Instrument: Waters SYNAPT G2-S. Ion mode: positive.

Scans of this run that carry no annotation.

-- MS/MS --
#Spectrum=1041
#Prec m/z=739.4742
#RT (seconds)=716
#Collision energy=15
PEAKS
(546.8312,100)
(708.8558,66)
(733.2975,58)
(523.3303,53)
(487.2905,46)
(685.7510,46)
(720.0159,44)
(728.4684,44)
(638.4852,42)
(437.2885,41)
(553.0014,41)
(735.0810,40)
(631.3976,39)
(506.4892,38)

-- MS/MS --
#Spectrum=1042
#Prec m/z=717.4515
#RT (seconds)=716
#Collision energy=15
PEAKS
(717.4463,100)
(649.5333,61)
(706.2598,42)
(709.7812,41)
(553.3587,31)
(547.5479,30)
(647.8044,29)
(641.8806,29)
(659.9330,28)
(636.6056,27)
(711.6441,26)
(487.7000,24)
(577.3488,24)
(577.3929,24)

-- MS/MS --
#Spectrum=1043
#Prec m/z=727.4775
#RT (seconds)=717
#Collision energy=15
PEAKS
(511.8038,100)
(716.2815,98)
(627.1445,93)
(720.4497,85)
(677.7447,81)
(524.7213,78)
(709.6246,71)
(646.4099,70)
(685.7300,67)
(408.8498,66)
(623.8976,59)
(322.1833,58)
(614.5444,57)
(651.2053,55)

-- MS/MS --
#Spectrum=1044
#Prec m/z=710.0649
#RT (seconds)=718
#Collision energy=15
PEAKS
(597.7012,100)
(708.4569,100)
(698.7799,85)
(671.9915,76)
(673.1556,74)
(699.6378,73)
(694.0435,68)
(539.7549,67)
(685.0977,63)
(694.4376,61)
(672.4240,60)
(699.8562,60)
(608.3173,59)
(442.5291,56)

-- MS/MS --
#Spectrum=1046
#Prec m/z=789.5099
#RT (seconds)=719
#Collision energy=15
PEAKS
(789.5007,100)
(787.1264,85)
(757.0399,60)
(736.4524,56)
(770.8150,52)
(697.7791,50)
(784.0983,49)
(782.5620,48)
(753.4261,48)
(772.5422,47)
(783.6093,46)
(786.6541,44)
(657.4010,42)
(780.1998,39)

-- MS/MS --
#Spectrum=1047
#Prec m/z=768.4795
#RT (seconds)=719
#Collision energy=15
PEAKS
(768.4828,100)
(727.1021,83)
(408.8555,75)
(758.2917,74)
(755.8131,59)
(759.1647,59)
(542.9177,57)
(89.0610,56)
(752.8658,56)
(512.8093,51)
(640.4062,50)
(759.8234,50)
(374.4123,46)
(747.0063,46)

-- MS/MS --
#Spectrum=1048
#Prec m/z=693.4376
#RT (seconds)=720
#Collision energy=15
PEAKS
(673.1344,100)
(603.5756,84)
(599.6314,79)
(680.2421,65)
(563.3526,61)
(597.5161,60)
(682.0932,57)
(497.2436,53)
(616.7299,52)
(684.5914,52)
(667.4290,47)
(676.8633,47)
(505.9040,46)
(574.1002,44)

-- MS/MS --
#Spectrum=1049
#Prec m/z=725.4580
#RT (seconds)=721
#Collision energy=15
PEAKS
(89.0597,100)
(714.2562,93)
(476.1388,92)
(699.7059,86)
(489.9646,73)
(654.9756,70)
(715.3028,64)
(697.1137,61)
(717.6194,56)
(359.7065,55)
(653.1201,53)
(585.7546,52)
(615.2415,52)
(671.9255,52)

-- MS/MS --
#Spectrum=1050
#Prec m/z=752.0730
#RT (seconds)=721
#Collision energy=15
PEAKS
(743.7875,100)
(698.9321,89)
(687.2195,79)
(672.9097,69)
(726.2526,68)
(575.3511,61)
(608.4028,57)
(715.1216,57)
(642.8866,56)
(745.7112,53)
(669.7664,47)
(596.2132,43)
(689.0933,43)
(728.7774,43)

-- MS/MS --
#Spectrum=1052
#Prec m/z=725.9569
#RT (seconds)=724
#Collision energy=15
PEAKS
(717.6423,100)
(709.4691,92)
(719.5334,92)
(707.1832,75)
(724.4323,73)
(695.9363,71)
(712.8279,66)
(506.8088,65)
(570.3591,64)
(716.9482,61)
(362.8917,58)
(714.2781,58)
(372.2487,55)
(556.7425,55)

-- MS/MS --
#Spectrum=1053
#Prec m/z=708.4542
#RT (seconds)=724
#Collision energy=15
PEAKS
(684.4481,100)
(572.1457,81)
(531.7532,78)
(673.4214,76)
(676.7605,75)
(599.8705,64)
(555.3390,57)
(682.2411,56)
(667.8597,55)
(688.8128,55)
(588.6782,53)
(699.6003,53)
(544.8355,49)
(564.2139,48)

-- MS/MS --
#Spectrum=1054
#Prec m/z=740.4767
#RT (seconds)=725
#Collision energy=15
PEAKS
(740.4741,100)
(713.9644,64)
(708.8487,56)
(712.0385,52)
(733.0877,50)
(467.9631,48)
(540.0605,48)
(715.9482,47)
(596.5685,45)
(624.3736,45)
(713.8604,42)
(690.4553,38)
(677.8243,37)
(675.8511,34)

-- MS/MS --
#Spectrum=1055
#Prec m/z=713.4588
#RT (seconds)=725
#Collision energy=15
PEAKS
(657.9822,100)
(707.3170,86)
(546.6633,85)
(697.2418,75)
(689.9063,70)
(460.2819,67)
(539.7268,63)
(702.4314,63)
(490.2859,60)
(670.7935,60)
(688.0604,58)
(666.9343,56)
(658.9073,51)
(577.3697,50)

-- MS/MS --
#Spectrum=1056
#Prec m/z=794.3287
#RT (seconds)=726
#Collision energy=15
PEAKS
(425.9311,100)
(588.3581,90)
(785.9776,88)
(763.8792,87)
(754.2306,82)
(654.4216,73)
(560.3175,69)
(325.2779,68)
(782.3162,67)
(782.7040,67)
(542.8204,65)
(759.1089,63)
(794.3218,63)
(779.4630,60)

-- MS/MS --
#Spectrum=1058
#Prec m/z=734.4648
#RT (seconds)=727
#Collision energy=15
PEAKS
(727.2462,100)
(723.2639,67)
(707.8459,62)
(725.8800,46)
(723.8644,44)
(607.6204,43)
(432.5056,38)
(503.6033,37)
(680.4392,35)
(71.9041,34)
(684.6520,34)
(602.1651,32)
(489.3127,32)
(695.1045,32)

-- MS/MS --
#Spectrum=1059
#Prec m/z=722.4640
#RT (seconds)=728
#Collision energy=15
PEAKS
(711.7770,100)
(566.6125,98)
(694.9142,98)
(720.7589,92)
(519.3276,88)
(711.4438,82)
(475.5705,71)
(481.8056,70)
(649.7563,65)
(670.0952,61)
(507.4984,59)
(712.1204,58)
(550.6819,56)
(674.9253,50)

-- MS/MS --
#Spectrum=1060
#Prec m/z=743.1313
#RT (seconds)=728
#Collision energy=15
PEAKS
(711.0225,100)
(647.0347,78)
(743.1339,67)
(729.0753,61)
(705.2144,59)
(444.9523,58)
(713.4380,49)
(570.8554,49)
(526.3162,48)
(598.8787,48)
(508.9906,48)
(732.6262,46)
(718.5876,45)
(515.3218,44)

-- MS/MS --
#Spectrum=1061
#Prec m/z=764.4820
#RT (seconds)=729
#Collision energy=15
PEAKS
(750.3036,100)
(756.3615,94)
(392.0381,82)
(723.9520,80)
(621.0660,80)
(485.1058,76)
(677.2667,76)
(550.3322,70)
(737.6657,69)
(709.1199,69)
(757.7415,66)
(720.4396,65)
(749.8641,60)
(690.6723,59)

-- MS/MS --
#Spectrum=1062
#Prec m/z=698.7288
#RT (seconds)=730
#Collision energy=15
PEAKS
(695.4130,100)
(570.3510,72)
(694.6812,69)
(208.1424,55)
(618.8245,46)
(445.2802,45)
(510.9507,44)
(538.9896,42)
(544.7469,41)
(687.2626,39)
(600.7226,38)
(690.4491,37)
(595.3841,34)
(614.1301,33)

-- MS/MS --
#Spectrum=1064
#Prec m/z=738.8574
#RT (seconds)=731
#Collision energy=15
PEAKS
(666.5977,100)
(577.3644,89)
(719.7625,80)
(732.1589,72)
(552.7027,70)
(728.4648,64)
(487.5804,58)
(244.1632,52)
(695.2673,50)
(730.9177,49)
(729.1227,49)
(700.0362,48)
(532.6736,47)
(564.0973,46)

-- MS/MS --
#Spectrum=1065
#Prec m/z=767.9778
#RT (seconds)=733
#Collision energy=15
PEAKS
(608.6995,100)
(733.7863,92)
(648.1857,86)
(515.5648,85)
(753.4940,83)
(371.8874,82)
(612.7682,81)
(757.3137,81)
(745.8356,77)
(544.6100,71)
(556.3475,70)
(458.0293,69)
(673.4382,67)
(188.1012,66)

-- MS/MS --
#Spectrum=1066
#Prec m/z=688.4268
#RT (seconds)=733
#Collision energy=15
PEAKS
(677.4297,100)
(650.8978,80)
(543.0602,72)
(623.5767,70)
(534.3395,68)
(534.8309,64)
(644.9010,56)
(638.9467,55)
(463.5369,54)
(636.1360,52)
(367.7223,50)
(615.8712,50)
(533.3231,47)
(566.2175,46)

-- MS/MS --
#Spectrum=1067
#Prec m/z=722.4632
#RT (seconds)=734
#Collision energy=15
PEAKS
(617.8829,100)
(669.3986,78)
(398.2477,70)
(691.0461,61)
(630.3928,54)
(676.6293,54)
(655.4020,48)
(89.0612,46)
(711.0536,45)
(651.6408,45)
(709.9293,44)
(720.9546,42)
(503.8297,39)
(514.9996,39)

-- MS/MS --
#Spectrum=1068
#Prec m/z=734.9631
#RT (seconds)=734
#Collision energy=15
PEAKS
(408.2437,100)
(734.9651,78)
(722.6630,70)
(697.7775,68)
(713.8867,65)
(529.3371,63)
(556.9810,56)
(723.2509,51)
(402.2382,47)
(431.9368,47)
(734.9528,42)
(710.0165,41)
(705.5815,41)
(74.9337,39)

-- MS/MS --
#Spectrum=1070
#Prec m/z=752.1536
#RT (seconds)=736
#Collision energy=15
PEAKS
(738.7552,100)
(602.3798,99)
(743.6293,93)
(733.2963,69)
(713.5580,65)
(725.9397,57)
(725.1146,55)
(561.8575,49)
(733.2476,49)
(737.9761,45)
(746.1348,44)
(693.6346,43)
(74.0286,42)
(726.6533,41)

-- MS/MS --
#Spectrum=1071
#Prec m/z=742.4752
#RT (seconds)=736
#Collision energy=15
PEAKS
(736.4821,100)
(697.9438,77)
(739.9744,76)
(734.1951,69)
(715.6931,69)
(492.2964,59)
(586.0402,59)
(439.5034,58)
(706.9274,57)
(458.1567,55)
(694.7485,55)
(479.8804,52)
(624.4257,52)
(733.0583,49)

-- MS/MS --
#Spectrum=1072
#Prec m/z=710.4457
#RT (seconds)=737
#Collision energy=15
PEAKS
(458.7806,100)
(708.8411,76)
(699.2537,73)
(702.4372,71)
(545.3356,70)
(591.3769,68)
(507.5777,67)
(667.4263,65)
(697.4300,63)
(666.0785,56)
(687.2656,55)
(699.5944,55)
(710.4483,53)
(563.3451,52)

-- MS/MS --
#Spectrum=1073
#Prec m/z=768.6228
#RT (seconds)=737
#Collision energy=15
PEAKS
(761.3104,100)
(720.9581,90)
(757.4542,75)
(670.5803,74)
(743.3044,71)
(683.4202,68)
(245.1522,66)
(735.8007,63)
(695.4296,62)
(767.0864,60)
(460.9582,59)
(690.0800,59)
(402.2428,58)
(663.1988,58)

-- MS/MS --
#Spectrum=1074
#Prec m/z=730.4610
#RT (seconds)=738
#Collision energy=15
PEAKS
(396.2628,100)
(554.8339,70)
(617.1370,61)
(387.2408,58)
(702.7322,58)
(703.0799,57)
(719.8792,53)
(714.5196,52)
(497.3079,48)
(695.1183,46)
(717.6545,46)
(669.7508,45)
(374.2388,44)
(474.2987,44)

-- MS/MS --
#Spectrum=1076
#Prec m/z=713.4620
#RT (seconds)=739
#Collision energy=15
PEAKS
(593.0217,100)
(702.0323,88)
(625.7587,86)
(618.9927,79)
(558.1658,76)
(691.6012,68)
(693.8350,66)
(578.9573,58)
(664.1512,58)
(655.7452,57)
(707.1474,57)
(641.3844,54)
(542.6542,52)
(468.2921,50)

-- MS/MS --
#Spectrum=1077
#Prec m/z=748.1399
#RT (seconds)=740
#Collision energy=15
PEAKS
(738.3123,100)
(630.0966,76)
(721.0775,60)
(639.6634,54)
(718.1462,52)
(737.2880,48)
(717.4729,47)
(735.7928,45)
(328.7087,45)
(708.8464,45)
(748.1358,43)
(584.6894,38)
(723.3110,37)
(389.2308,35)

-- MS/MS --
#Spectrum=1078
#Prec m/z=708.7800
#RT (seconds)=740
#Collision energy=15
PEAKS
(679.9883,100)
(631.0129,93)
(426.9332,91)
(278.8350,89)
(602.7728,88)
(708.7825,86)
(648.7256,85)
(502.4546,82)
(664.8040,70)
(597.3598,69)
(558.3453,68)
(671.4437,68)
(561.3702,66)
(549.0780,63)

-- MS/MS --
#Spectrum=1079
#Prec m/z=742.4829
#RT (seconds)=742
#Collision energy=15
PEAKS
(740.8718,100)
(719.7781,57)
(613.8633,53)
(571.8685,49)
(615.9756,46)
(521.7293,42)
(535.6516,42)
(467.7816,39)
(538.9199,32)
(665.4084,32)
(321.2130,32)
(614.4079,32)
(732.0767,32)
(540.3268,31)

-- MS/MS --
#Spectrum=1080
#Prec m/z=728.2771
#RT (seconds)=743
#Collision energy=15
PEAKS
(636.5977,100)
(544.3513,77)
(510.5197,66)
(414.4148,62)
(696.4033,59)
(541.3348,58)
(474.0325,51)
(357.7306,50)
(637.3759,50)
(613.7667,48)
(190.9169,48)
(435.7574,46)
(431.5149,45)
(717.4459,45)

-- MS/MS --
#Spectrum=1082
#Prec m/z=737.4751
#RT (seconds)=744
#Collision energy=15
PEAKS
(395.2379,100)
(726.6143,91)
(728.4606,84)
(581.3574,83)
(543.8432,78)
(573.7363,78)
(651.4454,72)
(701.7830,72)
(737.4735,67)
(497.2940,66)
(530.6606,65)
(734.1188,65)
(700.1918,62)
(608.0310,60)

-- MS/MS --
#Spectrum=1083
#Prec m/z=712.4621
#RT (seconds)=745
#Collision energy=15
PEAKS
(475.5470,100)
(708.0690,64)
(556.3386,63)
(610.3663,62)
(678.0266,60)
(632.3976,59)
(593.6926,58)
(673.1658,58)
(607.3622,58)
(432.2662,53)
(636.3729,51)
(570.6038,50)
(527.5626,47)
(569.5844,47)

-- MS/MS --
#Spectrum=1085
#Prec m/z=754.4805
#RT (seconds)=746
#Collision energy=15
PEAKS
(724.7984,100)
(460.2940,99)
(620.4028,92)
(599.6934,92)
(399.7372,75)
(549.3295,71)
(646.6570,60)
(489.2968,59)
(640.6565,53)
(644.0488,53)
(566.6754,52)
(689.6486,50)
(674.9124,48)
(728.7004,48)

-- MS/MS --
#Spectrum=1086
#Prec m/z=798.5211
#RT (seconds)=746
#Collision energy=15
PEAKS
(431.2576,100)
(667.8473,84)
(186.1230,82)
(487.6936,78)
(373.2587,71)
(786.9382,71)
(464.5296,64)
(615.3825,64)
(794.6855,60)
(763.3002,57)
(678.4417,52)
(728.0669,52)
(412.8908,51)
(588.3674,51)

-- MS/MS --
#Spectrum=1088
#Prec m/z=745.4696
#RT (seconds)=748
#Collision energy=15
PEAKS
(725.4575,100)
(729.5477,68)
(614.7500,44)
(721.2032,43)
(704.1763,41)
(658.5146,40)
(609.8756,37)
(732.4589,37)
(472.9956,36)
(83.0508,34)
(551.2107,34)
(647.0129,30)
(619.5248,25)
(714.3770,25)

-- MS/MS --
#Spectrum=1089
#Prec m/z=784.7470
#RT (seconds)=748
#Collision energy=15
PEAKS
(499.3170,100)
(723.4509,96)
(736.7854,94)
(779.3671,94)
(772.6328,90)
(754.6772,86)
(760.1361,75)
(579.3566,73)
(552.8345,64)
(687.1666,64)
(597.7505,62)
(583.6888,60)
(749.5300,60)
(554.1584,59)

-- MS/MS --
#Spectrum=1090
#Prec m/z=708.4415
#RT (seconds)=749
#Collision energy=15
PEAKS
(547.7427,100)
(638.0301,100)
(670.1420,99)
(637.8882,95)
(657.5443,94)
(651.3879,88)
(502.1389,85)
(675.2523,85)
(552.5972,84)
(606.8254,83)
(681.4031,80)
(544.5874,79)
(700.4597,78)
(371.2220,76)

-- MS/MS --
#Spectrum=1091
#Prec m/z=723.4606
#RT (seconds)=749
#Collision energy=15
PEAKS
(698.6228,100)
(616.5837,66)
(632.0538,60)
(476.1217,60)
(703.4363,59)
(723.4567,58)
(716.0520,58)
(627.0259,58)
(682.9484,52)
(703.7559,49)
(606.3724,47)
(372.1771,43)
(316.7894,42)
(613.6301,40)

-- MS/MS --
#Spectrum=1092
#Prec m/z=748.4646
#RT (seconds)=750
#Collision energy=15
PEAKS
(572.0849,100)
(495.4613,61)
(122.9240,46)
(599.5106,42)
(709.0969,42)
(543.3420,42)
(594.5628,40)
(553.3474,38)
(740.4740,37)
(578.3513,36)
(427.9275,33)
(709.6435,33)
(699.8215,32)
(654.4221,32)

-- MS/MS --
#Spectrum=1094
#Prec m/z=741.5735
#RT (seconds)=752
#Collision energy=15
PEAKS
(740.0258,100)
(731.6689,92)
(738.9025,66)
(672.4291,61)
(728.9996,57)
(717.5981,46)
(475.2751,43)
(732.8539,39)
(576.3604,38)
(689.7120,37)
(700.7523,36)
(724.2167,36)
(732.0989,36)
(340.9904,35)

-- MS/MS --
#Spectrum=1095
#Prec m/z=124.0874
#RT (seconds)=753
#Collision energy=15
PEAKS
(124.0894,100)
(124.0841,43)
(86.9393,32)

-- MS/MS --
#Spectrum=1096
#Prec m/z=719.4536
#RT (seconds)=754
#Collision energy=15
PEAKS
(89.0605,100)
(482.8311,93)
(576.5770,86)
(636.3807,80)
(719.4622,72)
(509.7079,72)
(681.4136,65)
(684.3148,61)
(446.7821,58)
(691.3457,53)
(697.8435,52)
(487.9070,49)
(674.4186,47)
(636.6525,43)

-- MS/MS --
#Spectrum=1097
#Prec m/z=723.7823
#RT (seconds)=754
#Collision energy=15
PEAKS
(555.8582,100)
(703.4278,94)
(342.2185,87)
(688.4318,85)
(723.7811,81)
(616.5970,79)
(670.6595,79)
(450.0293,76)
(544.3401,70)
(700.6307,67)
(612.1725,56)
(710.6688,52)
(640.1918,49)
(662.0417,47)

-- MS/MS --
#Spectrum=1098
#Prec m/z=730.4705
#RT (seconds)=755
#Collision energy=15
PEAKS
(661.4168,100)
(486.8038,87)
(690.4422,66)
(659.4089,64)
(641.1076,63)
(686.9359,58)
(720.7722,58)
(449.2671,56)
(617.2210,55)
(317.8628,54)
(526.8244,53)
(695.4398,53)
(545.8420,49)
(720.3105,48)

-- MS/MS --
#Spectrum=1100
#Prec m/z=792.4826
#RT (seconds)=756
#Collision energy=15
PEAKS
(710.4359,100)
(458.2772,94)
(785.3694,94)
(602.7018,88)
(510.9106,80)
(730.3109,78)
(570.3376,75)
(576.8696,72)
(633.4141,69)
(770.4691,69)
(544.8343,66)
(531.3149,62)
(727.6879,58)
(783.8025,54)

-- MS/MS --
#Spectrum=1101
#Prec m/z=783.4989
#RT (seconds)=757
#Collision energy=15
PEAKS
(184.0740,100)
(574.1078,61)
(753.7265,55)
(781.7122,53)
(621.3921,52)
(783.5023,50)
(773.9291,47)
(639.4152,47)
(709.8824,47)
(473.0433,45)
(489.9665,45)
(755.8561,45)
(243.1215,45)
(360.2030,43)

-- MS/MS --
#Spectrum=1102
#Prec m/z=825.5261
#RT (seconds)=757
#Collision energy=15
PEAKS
(239.8098,100)
(763.7164,96)
(813.0798,96)
(806.8824,85)
(798.6713,68)
(780.5271,64)
(781.7431,59)
(814.7135,57)
(825.5225,54)
(762.9527,53)
(791.1892,53)
(429.9991,50)
(791.1525,50)
(799.1059,50)

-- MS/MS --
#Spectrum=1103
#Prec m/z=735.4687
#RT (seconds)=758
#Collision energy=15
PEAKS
(645.3820,100)
(714.8005,97)
(729.0751,89)
(720.9368,88)
(122.9265,83)
(607.0392,75)
(719.2139,74)
(677.5968,67)
(667.5732,66)
(728.2117,63)
(623.3665,58)
(735.4610,58)
(681.7387,58)
(597.5705,56)

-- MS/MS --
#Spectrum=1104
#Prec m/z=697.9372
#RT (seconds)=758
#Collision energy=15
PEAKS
(599.0420,100)
(580.3527,74)
(178.1116,69)
(483.2953,67)
(577.3541,66)
(491.2850,62)
(516.0698,58)
(643.3983,57)
(671.6880,56)
(651.7392,52)
(541.8704,52)
(647.4186,52)
(662.4186,50)
(576.8600,49)

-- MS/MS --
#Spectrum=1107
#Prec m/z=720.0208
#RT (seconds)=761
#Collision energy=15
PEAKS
(669.4554,100)
(665.9166,98)
(689.7700,91)
(664.9834,88)
(655.3904,87)
(364.7323,81)
(481.2925,75)
(622.3683,71)
(664.4103,70)
(560.9768,68)
(514.9891,65)
(547.7376,65)
(193.1349,59)
(510.7178,59)

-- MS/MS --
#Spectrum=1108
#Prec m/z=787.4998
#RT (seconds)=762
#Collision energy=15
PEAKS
(755.7827,100)
(492.4704,87)
(685.9266,84)
(490.9075,73)
(519.9210,62)
(785.9979,58)
(508.0649,54)
(666.4175,52)
(607.3571,49)
(757.0016,47)
(760.2657,47)
(489.3107,46)
(518.3152,45)
(538.0818,44)

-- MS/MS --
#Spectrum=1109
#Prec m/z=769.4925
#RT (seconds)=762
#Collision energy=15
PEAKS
(753.4681,100)
(498.3080,85)
(608.5697,82)
(662.6061,77)
(574.7641,74)
(643.8975,74)
(769.4887,65)
(705.8296,63)
(710.9312,63)
(407.2458,59)
(663.2314,59)
(726.4558,59)
(571.3670,56)
(616.1710,55)

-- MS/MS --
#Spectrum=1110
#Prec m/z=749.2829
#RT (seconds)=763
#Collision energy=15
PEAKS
(702.2458,100)
(692.8452,63)
(680.4546,53)
(624.9974,48)
(541.0146,45)
(321.7992,41)
(682.2145,41)
(520.3152,37)
(587.9653,37)
(583.3718,35)
(650.0764,34)
(680.0736,34)
(558.0008,33)
(436.2836,33)

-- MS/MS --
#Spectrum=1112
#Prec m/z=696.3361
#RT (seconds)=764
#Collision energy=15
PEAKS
(257.0023,100)
(622.3580,95)
(686.7783,75)
(682.2640,64)
(477.2856,61)
(676.2850,59)
(65.0512,58)
(658.4041,57)
(261.1818,57)
(390.3349,57)
(623.1114,57)
(666.2015,55)
(641.4296,50)
(674.2919,49)

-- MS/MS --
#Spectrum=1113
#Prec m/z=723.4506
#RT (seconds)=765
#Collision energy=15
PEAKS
(705.9370,100)
(637.9052,90)
(587.1115,81)
(585.5268,74)
(522.0798,60)
(697.4092,59)
(531.0867,56)
(633.5832,55)
(715.9447,50)
(586.7333,48)
(660.7565,45)
(588.3495,43)
(675.0789,43)
(194.0993,41)

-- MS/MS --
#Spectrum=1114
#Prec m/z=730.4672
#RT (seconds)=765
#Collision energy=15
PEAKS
(711.4399,100)
(642.4174,96)
(730.4603,80)
(714.4617,74)
(547.3552,64)
(443.0750,61)
(515.0586,61)
(465.0289,59)
(624.1956,59)
(430.0043,59)
(715.4482,59)
(682.3976,58)
(213.1129,56)
(445.2787,56)

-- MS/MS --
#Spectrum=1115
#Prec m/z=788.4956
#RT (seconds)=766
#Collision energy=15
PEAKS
(758.4774,100)
(656.8022,65)
(771.4669,52)
(551.7451,44)
(694.4315,41)
(671.6133,40)
(456.2768,39)
(759.6483,38)
(761.4754,38)
(776.1006,35)
(492.8098,33)
(767.5107,31)
(251.1784,31)
(702.1105,30)

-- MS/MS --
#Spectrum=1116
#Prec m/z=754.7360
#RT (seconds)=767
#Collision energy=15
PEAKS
(388.8943,100)
(746.4659,86)
(665.4097,82)
(579.9155,81)
(603.7645,77)
(545.0399,76)
(703.0405,74)
(543.3411,73)
(287.1816,70)
(578.0222,70)
(717.4470,69)
(553.6661,67)
(745.4419,65)
(724.7971,64)

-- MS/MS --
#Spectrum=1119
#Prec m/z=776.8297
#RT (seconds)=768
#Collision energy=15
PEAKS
(496.7023,100)
(749.8699,92)
(759.5772,80)
(763.4799,79)
(753.8533,69)
(774.9919,69)
(744.1447,67)
(763.6732,62)
(690.6438,59)
(340.2491,58)
(753.1327,56)
(764.3380,55)
(752.0363,53)
(686.2315,52)

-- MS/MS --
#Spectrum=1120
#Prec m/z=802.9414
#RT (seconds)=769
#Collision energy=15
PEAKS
(784.9702,100)
(784.4083,92)
(625.1360,66)
(772.4809,65)
(752.9553,56)
(440.2599,53)
(770.9780,52)
(786.7484,49)
(728.1729,47)
(458.2864,45)
(608.5211,45)
(223.1410,43)
(505.2986,40)
(667.0166,40)

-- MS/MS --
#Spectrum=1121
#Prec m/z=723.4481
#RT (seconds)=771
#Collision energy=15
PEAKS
(612.5809,100)
(621.3873,81)
(723.4454,76)
(586.7596,71)
(563.5732,67)
(526.8197,62)
(586.6918,62)
(687.9680,62)
(443.0147,60)
(288.6940,59)
(613.3726,58)
(606.8620,54)
(706.0695,53)
(343.2138,52)

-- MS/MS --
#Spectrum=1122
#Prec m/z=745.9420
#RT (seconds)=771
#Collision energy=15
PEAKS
(725.0779,100)
(727.4651,92)
(738.2155,88)
(479.3077,87)
(562.7330,86)
(581.3729,84)
(620.7120,75)
(678.7805,71)
(476.7962,66)
(647.0477,66)
(424.9281,64)
(707.4337,64)
(629.3616,52)
(649.7543,52)

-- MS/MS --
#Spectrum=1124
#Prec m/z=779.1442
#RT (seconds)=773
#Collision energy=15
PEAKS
(771.9917,100)
(603.0989,85)
(682.2654,84)
(480.9621,67)
(753.3488,65)
(758.4202,62)
(668.0219,55)
(646.5079,51)
(689.4413,51)
(775.2278,50)
(625.6124,49)
(694.4232,48)
(708.9385,48)
(401.3686,46)

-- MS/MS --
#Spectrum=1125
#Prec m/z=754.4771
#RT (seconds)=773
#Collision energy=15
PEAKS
(747.7468,100)
(580.0336,97)
(531.1664,77)
(455.7960,72)
(685.0987,71)
(604.1122,64)
(707.5615,60)
(706.8298,59)
(511.9831,57)
(651.1107,52)
(736.6486,51)
(528.3270,47)
(726.0217,47)
(719.9594,46)

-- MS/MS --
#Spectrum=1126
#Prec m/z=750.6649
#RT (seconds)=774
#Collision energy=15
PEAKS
(685.0016,100)
(674.8410,85)
(623.2195,79)
(509.9182,77)
(499.1083,75)
(735.9666,74)
(716.6146,68)
(494.2971,64)
(657.6258,60)
(651.0885,59)
(745.4755,54)
(394.0093,51)
(534.3215,48)
(513.3112,47)

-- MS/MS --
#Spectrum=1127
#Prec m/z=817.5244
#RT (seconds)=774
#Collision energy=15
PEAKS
(809.8130,100)
(813.6285,83)
(625.1976,66)
(400.9111,65)
(742.9702,63)
(407.8504,60)
(626.1715,58)
(797.9316,54)
(812.5209,52)
(680.4075,51)
(813.4477,51)
(794.7608,48)
(562.5594,48)
(506.3019,47)

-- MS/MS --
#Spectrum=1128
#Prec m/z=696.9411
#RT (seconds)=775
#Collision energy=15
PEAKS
(585.1008,100)
(648.0776,70)
(644.3944,60)
(434.7607,57)
(683.7952,57)
(556.8433,54)
(420.9384,47)
(653.3704,47)
(558.9598,41)
(538.3204,40)
(459.7848,38)
(643.3970,38)
(665.1462,38)
(622.8724,37)

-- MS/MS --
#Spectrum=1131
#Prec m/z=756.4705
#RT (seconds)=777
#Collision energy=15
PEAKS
(184.0735,100)
(690.4129,66)
(695.4282,62)
(505.9971,60)
(738.3221,55)
(695.1113,52)
(567.0260,52)
(367.8860,51)
(728.6888,51)
(733.1083,50)
(383.2287,48)
(651.1600,47)
(747.8008,44)
(540.8077,42)

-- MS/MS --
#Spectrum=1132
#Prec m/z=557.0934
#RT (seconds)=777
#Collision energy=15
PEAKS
(557.0973,100)
(90.9777,60)
(375.7243,36)
(84.9718,34)
(435.7844,33)
(161.9379,29)
(523.2528,28)
(449.8850,27)
(373.6978,23)
(275.7742,20)
(378.8509,20)
(550.0977,20)
(403.3346,18)
(430.8801,18)

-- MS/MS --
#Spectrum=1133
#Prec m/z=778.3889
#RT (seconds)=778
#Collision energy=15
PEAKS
(184.0721,100)
(680.5496,66)
(750.8149,66)
(476.7992,57)
(768.8187,55)
(544.2774,51)
(672.1652,50)
(687.4230,47)
(566.0043,46)
(733.3736,45)
(146.9840,44)
(383.1419,44)
(738.7859,42)
(676.4151,38)

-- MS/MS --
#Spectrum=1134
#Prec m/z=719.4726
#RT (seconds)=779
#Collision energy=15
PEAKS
(571.3583,100)
(616.3763,77)
(682.2986,74)
(469.2927,69)
(717.4509,68)
(608.0312,68)
(694.8356,67)
(319.7859,66)
(645.5063,65)
(714.7811,59)
(712.2388,56)
(625.3082,53)
(531.3176,51)
(486.2863,46)

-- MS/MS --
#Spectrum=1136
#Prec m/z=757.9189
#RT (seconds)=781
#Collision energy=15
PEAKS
(548.3616,100)
(750.4573,51)
(738.2304,50)
(720.2903,50)
(733.0314,50)
(723.1332,49)
(184.0759,48)
(750.0684,47)
(620.5793,44)
(567.6949,41)
(749.2289,41)
(684.4424,40)
(752.7093,40)
(569.5208,39)

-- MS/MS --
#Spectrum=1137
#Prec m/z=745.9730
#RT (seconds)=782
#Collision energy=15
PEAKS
(653.8011,100)
(575.6849,85)
(709.2770,83)
(554.3397,74)
(581.7418,65)
(612.9769,64)
(628.2358,60)
(739.3083,60)
(708.7764,54)
(692.1180,51)
(741.8243,50)
(522.7247,46)
(524.8107,44)
(547.9929,42)

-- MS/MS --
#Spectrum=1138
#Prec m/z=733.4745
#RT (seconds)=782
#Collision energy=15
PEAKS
(561.1417,100)
(716.8763,79)
(723.4622,68)
(528.6711,65)
(709.4517,61)
(729.1198,61)
(526.3240,60)
(718.0231,60)
(651.9230,58)
(676.6165,55)
(713.9844,52)
(455.7747,49)
(657.9207,49)
(612.3664,48)

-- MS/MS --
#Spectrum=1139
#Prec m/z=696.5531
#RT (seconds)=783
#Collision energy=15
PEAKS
(576.6213,100)
(529.6594,73)
(531.7784,73)
(525.7998,55)
(351.9035,52)
(691.9067,50)
(425.3162,46)
(558.8203,45)
(660.7342,43)
(668.6180,43)
(591.6977,39)
(651.9250,39)
(286.1910,38)
(628.5381,37)

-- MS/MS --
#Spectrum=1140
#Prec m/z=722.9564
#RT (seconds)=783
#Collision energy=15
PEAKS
(716.9539,100)
(699.6119,83)
(614.8795,72)
(440.2629,67)
(573.7875,67)
(652.3896,62)
(89.0600,55)
(563.2509,53)
(696.4463,52)
(618.3884,50)
(691.2425,48)
(514.6590,46)
(697.4740,44)
(696.5440,43)

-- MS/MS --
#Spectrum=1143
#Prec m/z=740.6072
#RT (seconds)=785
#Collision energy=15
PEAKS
(494.7948,100)
(623.3874,99)
(720.5155,85)
(403.2448,82)
(691.7892,76)
(592.5250,75)
(459.3052,74)
(566.8359,74)
(704.2266,68)
(657.6464,67)
(334.9626,66)
(699.7682,63)
(329.6956,60)
(728.8568,59)

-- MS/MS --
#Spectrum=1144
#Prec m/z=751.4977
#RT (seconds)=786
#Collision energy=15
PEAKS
(89.0593,100)
(671.7540,95)
(728.4734,88)
(492.8977,84)
(733.4601,83)
(716.7418,80)
(612.5712,78)
(731.0235,76)
(465.2787,65)
(454.2808,60)
(122.9247,58)
(158.9629,55)
(704.4286,54)
(476.7853,53)

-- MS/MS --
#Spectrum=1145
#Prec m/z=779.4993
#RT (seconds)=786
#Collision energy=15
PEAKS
(184.0717,100)
(637.7982,54)
(734.4762,43)
(686.0899,42)
(771.1028,40)
(592.0251,38)
(779.4918,38)
(627.1893,36)
(539.6597,28)
(617.8948,28)
(587.4169,26)
(554.0183,24)
(613.3737,24)
(728.7807,24)

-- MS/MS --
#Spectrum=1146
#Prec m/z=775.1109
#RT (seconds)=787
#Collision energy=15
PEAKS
(423.2540,100)
(620.3772,95)
(479.8028,87)
(674.1469,85)
(709.1857,82)
(454.0945,78)
(431.3283,76)
(757.2314,66)
(634.9225,65)
(719.6932,64)
(678.8488,60)
(314.2069,58)
(630.3763,58)
(338.1472,57)

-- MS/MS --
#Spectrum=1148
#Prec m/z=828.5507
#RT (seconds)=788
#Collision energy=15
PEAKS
(645.4819,100)
(828.5410,61)
(769.4697,38)
(816.1294,38)
(822.2101,28)
(814.7551,24)
(738.4768,22)
(772.2822,21)
(768.3499,21)
(646.5023,19)
(806.7944,18)
(813.2233,18)
(646.4835,18)
(372.3236,17)

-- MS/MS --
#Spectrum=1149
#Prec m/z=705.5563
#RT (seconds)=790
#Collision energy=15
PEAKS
(638.4356,100)
(696.6041,85)
(539.9966,83)
(690.4194,79)
(655.6545,66)
(536.5270,65)
(679.9085,61)
(593.8553,58)
(694.9269,58)
(470.9470,56)
(534.6229,56)
(681.4750,55)
(431.2604,54)
(551.9462,52)

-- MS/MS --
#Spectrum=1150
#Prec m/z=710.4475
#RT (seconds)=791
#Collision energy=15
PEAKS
(698.4395,100)
(580.9200,97)
(690.1363,96)
(473.4475,70)
(553.2517,59)
(551.7443,56)
(666.3232,55)
(607.3703,54)
(496.2975,48)
(604.8644,48)
(453.7662,47)
(402.2600,45)
(555.3597,45)
(435.3336,41)

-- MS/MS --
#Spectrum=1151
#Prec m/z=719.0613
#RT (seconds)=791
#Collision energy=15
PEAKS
(460.7885,100)
(687.6738,90)
(537.8286,77)
(708.2701,77)
(533.8376,74)
(474.0658,70)
(698.4285,67)
(639.7877,58)
(524.1805,57)
(470.4898,54)
(497.5605,54)
(649.9149,54)
(644.3942,50)
(719.0530,49)

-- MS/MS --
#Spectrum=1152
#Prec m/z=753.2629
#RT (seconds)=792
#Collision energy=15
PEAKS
(575.3234,100)
(423.8491,98)
(564.9474,84)
(714.9590,79)
(717.4730,66)
(730.9499,66)
(575.6536,62)
(672.1746,62)
(589.6259,61)
(598.6862,58)
(712.6933,58)
(746.9737,53)
(627.1293,50)
(510.3081,50)

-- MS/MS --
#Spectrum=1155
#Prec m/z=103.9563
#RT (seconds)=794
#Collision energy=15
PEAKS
(84.7501,100)
(88.6191,26)

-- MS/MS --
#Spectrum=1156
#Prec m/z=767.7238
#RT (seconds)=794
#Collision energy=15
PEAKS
(765.9847,100)
(604.1461,75)
(734.0475,75)
(750.2309,64)
(759.6804,55)
(765.9290,55)
(226.9516,52)
(763.4448,52)
(562.6553,50)
(724.6916,49)
(720.9330,44)
(754.5876,44)
(581.6736,43)
(754.8760,43)
